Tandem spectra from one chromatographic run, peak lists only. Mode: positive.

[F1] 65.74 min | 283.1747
45.034,100.00 84.080,2.48 89.059,65.28 133.079,13.87 176.894,31.40 177.085,56.20

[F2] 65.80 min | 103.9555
59.073,23.90 60.081,100.00 60.111,2.44

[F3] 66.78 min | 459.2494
45.045,100.00 119.084,18.19 120.086,3.60 186.109,4.01 211.839,2.84 269.130,12.16 298.814,11.11 376.831,4.26 396.935,6.14 413.947,13.61 419.232,3.62 442.785,9.97

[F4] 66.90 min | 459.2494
45.046,100.00 59.062,11.38 89.060,15.67 90.060,5.01 119.083,16.37 177.106,6.61 211.146,7.12 242.068,3.95 429.261,4.32 441.806,7.54 443.164,4.31 459.255,3.98

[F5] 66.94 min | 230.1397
57.071,11.93 82.063,21.17 84.960,95.61 124.087,95.07 124.127,2.49 148.086,56.20 156.885,21.96 157.117,12.71 185.881,16.47 189.108,23.39 190.097,23.93 230.142,100.00

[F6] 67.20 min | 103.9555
45.034,100.00 45.062,3.15 71.953,20.23 77.790,16.74

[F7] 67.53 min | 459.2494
45.045,100.00 45.074,2.81 74.093,6.93 119.086,22.62 197.079,10.48 214.188,4.20 271.089,7.75 396.960,2.42

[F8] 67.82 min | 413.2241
119.086,3.68 122.030,8.59 129.101,64.99 142.998,30.42 153.908,53.66 175.119,77.59 175.182,2.45 177.155,27.44 201.200,5.05 214.180,85.79 222.084,44.38 325.213,75.29 371.200,24.45 396.247,11.08 413.227,100.00

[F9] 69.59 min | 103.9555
62.058,100.00

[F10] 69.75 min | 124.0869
42.035,93.12 42.060,2.48 53.940,6.43 66.033,10.63 77.038,11.51 83.061,48.12 106.066,3.72 107.059,11.22 124.085,100.00

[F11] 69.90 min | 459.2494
45.046,100.00 73.064,2.58 119.083,23.33 133.083,5.36 157.091,2.25 166.093,2.14 237.910,4.79 274.219,5.17 323.886,9.53 362.022,18.43 383.815,6.64 385.768,15.71

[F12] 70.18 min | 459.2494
45.046,100.00 74.096,3.10 89.060,18.15 93.068,6.74 121.106,2.05 129.058,14.97 151.073,7.03 209.075,6.99 281.130,3.02 284.268,6.44 300.843,9.86 358.121,3.09 415.216,4.44 423.289,6.73 441.811,3.36 442.257,3.80

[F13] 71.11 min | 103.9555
58.064,13.64 60.080,100.00 78.034,14.26

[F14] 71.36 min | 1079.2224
86.097,88.09 120.080,39.28 136.075,45.00 147.074,40.14 230.110,38.38 288.154,100.00 416.209,72.95 417.208,52.10 574.275,97.41 1070.420,37.52 1070.544,37.94 1077.100,37.89 1077.192,40.01

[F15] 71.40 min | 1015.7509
70.066,29.00 72.081,35.30 86.096,100.00 101.070,48.61 120.081,62.99 147.074,30.13 248.122,35.01 288.155,76.46 289.157,54.15 398.203,46.14 416.212,99.27 418.229,30.64 452.234,28.74 556.273,35.74 574.279,37.45 703.339,29.86 1012.631,54.74

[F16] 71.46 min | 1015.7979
70.065,49.46 86.097,100.00 120.079,53.37 136.076,29.30 147.075,70.56 169.097,50.15 248.121,55.71 288.154,88.92 289.157,47.39 416.215,50.83 556.268,46.26 702.345,40.11

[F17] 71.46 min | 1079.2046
72.079,25.32 74.060,35.55 86.097,27.54 147.078,39.97 288.153,64.84 416.212,100.00 1070.502,26.15 1070.758,24.95 1073.686,26.83 1076.889,35.06 1076.979,33.11 1077.669,44.82

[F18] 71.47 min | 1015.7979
70.066,37.99 72.080,43.21 86.096,71.34 101.071,41.70 120.080,30.81 136.077,41.72 147.077,72.75 197.125,29.44 248.121,29.44 270.141,62.84 288.153,100.00 289.157,37.28 416.211,41.50 556.271,35.16 703.337,29.17 1011.715,46.39

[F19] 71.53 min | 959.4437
72.081,71.78 86.097,100.00 120.081,38.40 136.073,61.08 248.121,46.48 288.154,54.79 416.212,85.74 556.263,38.55 703.346,34.01 907.888,32.79 942.605,32.32

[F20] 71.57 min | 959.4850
72.080,68.21 86.096,66.50 120.082,100.00 136.074,33.79 147.075,50.49 416.209,45.80 574.270,31.59 935.753,28.71

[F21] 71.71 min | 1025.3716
45.047,38.18 72.080,73.00 74.060,51.86 86.097,40.89 120.079,49.10 136.075,66.89 147.076,76.86 270.140,64.21 288.154,82.23 416.213,100.00 702.337,60.64

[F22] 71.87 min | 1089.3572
86.097,53.68 288.152,96.77 416.216,100.00 1027.069,54.47 1076.985,55.07 1083.708,54.03 1085.882,53.73

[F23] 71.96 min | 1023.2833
86.096,36.45 147.076,100.00 148.074,32.42 416.210,85.69 702.339,35.69

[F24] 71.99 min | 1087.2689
86.096,58.09 120.079,56.38 136.075,73.82 147.074,44.25 416.211,100.00 509.230,65.85 702.336,61.83 1067.686,42.75 1075.293,43.41 1084.116,43.98 1085.185,45.54

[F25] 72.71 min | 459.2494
45.032,28.20 45.045,100.00 119.084,8.22 371.230,4.82 396.954,6.45 425.317,3.05 459.246,2.37

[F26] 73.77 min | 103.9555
45.056,100.00 58.064,91.36 60.079,55.91 62.929,58.89

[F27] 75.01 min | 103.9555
45.034,39.75 45.057,57.84 60.080,100.00 84.077,98.52

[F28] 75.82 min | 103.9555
45.034,73.44 58.065,100.00 67.079,14.21 72.081,24.83

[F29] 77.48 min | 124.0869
42.034,53.37 42.056,1.67 79.055,10.56 83.060,38.40 107.057,11.22 124.084,100.00

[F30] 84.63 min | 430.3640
45.046,100.00 46.038,8.99 46.048,10.77 91.078,2.49 157.086,12.27

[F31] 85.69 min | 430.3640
45.046,100.00 67.055,13.15 198.186,11.97 214.186,11.68 344.989,4.36

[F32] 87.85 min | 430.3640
45.046,100.00 89.059,4.53 101.057,2.41 109.065,5.27 133.087,8.44 293.974,5.53 321.301,8.61 412.821,8.90 413.073,11.78

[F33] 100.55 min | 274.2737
88.072,5.86 90.975,11.36 102.092,15.76 104.073,8.83 256.264,30.74 274.271,100.00

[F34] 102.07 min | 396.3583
45.045,100.00 57.070,3.37 59.061,9.14 109.102,17.31 123.106,7.84 125.131,10.02 189.121,6.06 194.195,13.60 195.119,5.07 227.215,5.03 228.069,4.26 300.156,7.40 316.176,6.69 331.862,2.71 333.247,6.57 334.992,4.06 335.292,3.49 352.316,10.54 353.322,4.92 361.273,5.35 376.852,7.55 396.353,13.06

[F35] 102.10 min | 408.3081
81.018,100.00 94.026,10.24 95.035,5.67 108.040,5.49 110.060,5.94 133.085,6.67 136.074,13.87 137.082,4.82 150.088,20.06 164.105,10.49 178.118,22.39 192.136,8.67 193.140,4.14 195.122,3.55 206.152,21.48 220.167,9.72 221.172,12.41 236.158,5.91 250.177,38.38 253.120,3.57 266.170,6.52 362.306,7.51

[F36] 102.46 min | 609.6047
45.045,31.76 117.092,3.88 232.160,3.35 270.272,8.86 281.051,12.07 281.297,8.90 282.211,5.63 282.275,7.56 299.304,3.46 309.325,5.76 310.307,10.91 310.323,8.09 327.339,3.82 355.071,19.87 367.989,3.22 411.828,2.95 437.372,3.52 489.060,5.60 548.560,2.57 565.565,100.00 566.568,13.98 592.290,6.74

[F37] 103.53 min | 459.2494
45.045,100.00 46.064,2.29 59.060,8.37 74.095,11.24 111.079,7.35 119.083,20.61 120.088,7.47 135.081,11.66 147.068,7.43 154.014,2.65 189.041,5.40 297.886,3.82

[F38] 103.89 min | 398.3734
45.035,43.14 45.046,100.00 59.051,12.79 93.068,6.38 97.101,3.95 99.079,5.65 109.100,3.09 135.116,6.87 180.100,5.62 193.097,8.59 196.104,6.63 237.145,11.71 322.237,4.67 322.315,3.63 335.270,3.22 342.236,3.69 363.338,2.80

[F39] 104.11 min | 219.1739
57.070,59.77 119.026,5.13 149.127,12.48 163.109,19.04 203.139,26.93 219.172,100.00

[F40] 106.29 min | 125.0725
41.040,13.99 42.034,100.00 43.019,36.84 65.037,9.31 69.032,3.86 79.053,3.55 80.054,20.09 83.060,4.86 84.045,90.48 95.058,3.29 107.063,3.36 125.072,17.79

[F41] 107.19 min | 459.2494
45.046,100.00 74.097,19.95 81.066,2.99 101.058,2.50 119.088,16.97 133.084,6.93 135.082,6.82 147.120,3.95 181.157,6.97 190.164,5.56 213.050,2.47 242.174,11.46 287.251,4.01 308.134,2.99 329.154,4.52 376.827,8.25 385.147,3.06 387.108,2.30 432.056,2.55

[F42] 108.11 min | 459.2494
45.045,100.00 89.056,3.23 97.064,2.66 100.111,2.74 117.068,4.29 119.085,65.43 133.083,10.30 135.079,14.31 136.083,6.30 137.056,4.06 138.015,13.04 152.113,7.72 169.155,2.30 223.126,11.32 241.229,5.85 441.794,2.51

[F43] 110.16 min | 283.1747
45.034,100.00 57.070,10.36 87.043,2.47 89.061,47.29 133.085,14.78 266.108,7.10

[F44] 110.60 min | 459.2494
45.045,100.00 59.061,7.10 69.071,3.30 119.087,29.91 120.086,6.95 122.068,4.13 129.054,6.39 133.084,5.42 135.082,19.14 153.090,4.94 177.106,2.17 376.832,3.91 404.836,2.57 413.170,4.13 415.211,4.14

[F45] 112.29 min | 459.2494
45.045,100.00 59.059,5.07 64.977,2.06 119.084,19.24 135.081,2.31 177.109,3.00 223.039,4.80 269.134,2.88 362.259,2.72

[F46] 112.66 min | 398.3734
43.019,13.06 45.046,100.00 45.074,2.18 57.068,2.74 59.061,15.93 69.070,7.52 111.082,2.60 115.075,3.80 123.077,4.68 139.078,12.92 139.915,10.53 149.056,13.53 152.101,5.73 179.140,2.61 212.197,2.94 226.178,13.75 323.208,5.72

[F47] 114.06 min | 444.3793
42.034,15.52 45.045,20.21 59.061,100.00 59.090,2.85 60.063,3.86 61.037,2.46 181.081,2.43 256.117,3.13 336.321,5.99 382.194,5.25 399.182,2.65

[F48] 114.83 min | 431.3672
45.046,100.00 46.065,11.38 81.032,10.39 89.059,7.76 119.084,39.21 123.080,3.87 133.087,3.07 135.079,9.80 147.055,3.63 169.079,3.83 198.148,8.09 281.140,4.87 397.108,3.64

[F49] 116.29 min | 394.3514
45.034,7.47 59.062,15.97 86.062,5.38 89.061,84.13 89.095,3.51 101.115,40.50 125.092,4.93 133.081,28.37 133.107,2.87 155.161,26.90 195.037,3.35 195.119,100.00 211.085,4.43 301.270,30.22 306.283,19.74 333.203,4.50 360.243,17.63 377.250,19.38 394.348,2.36

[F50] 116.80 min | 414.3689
45.046,80.81 59.059,5.48 100.111,2.78 119.086,100.00 119.124,2.34 119.141,4.01 133.083,2.01 135.078,14.83 135.116,2.01 168.138,3.14 214.175,5.21 260.086,2.00 270.238,7.57 352.290,4.89 361.309,4.00

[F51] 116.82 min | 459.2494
45.045,100.00 46.048,9.11 59.060,8.64 91.053,13.59 119.087,43.29 120.087,5.16 123.042,8.59 125.038,4.03 133.084,2.51 147.065,5.06 165.092,2.45 185.157,2.21

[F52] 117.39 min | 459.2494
45.046,100.00 45.072,2.02 60.083,2.44 119.087,19.96 123.081,4.30 135.081,15.86 155.118,2.91 281.133,4.36 386.144,2.02

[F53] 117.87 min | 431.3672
45.045,100.00 60.056,3.96 89.056,2.09 119.086,23.66 129.055,3.46 133.087,3.82 135.079,12.61 164.149,4.05 185.149,5.81

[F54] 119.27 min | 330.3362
42.034,3.25 83.050,3.03 88.077,4.71 98.983,4.15 106.085,5.04 108.043,7.14 179.146,2.97 284.261,4.32 286.047,0.59 312.321,12.59 330.334,100.00

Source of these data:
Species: Homo sapiens
Acquired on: 6545 Q-TOF LC/MS
Dose: 12 uL injection
Title: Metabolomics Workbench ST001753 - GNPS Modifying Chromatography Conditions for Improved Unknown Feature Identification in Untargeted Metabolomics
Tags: GNPS
Accession: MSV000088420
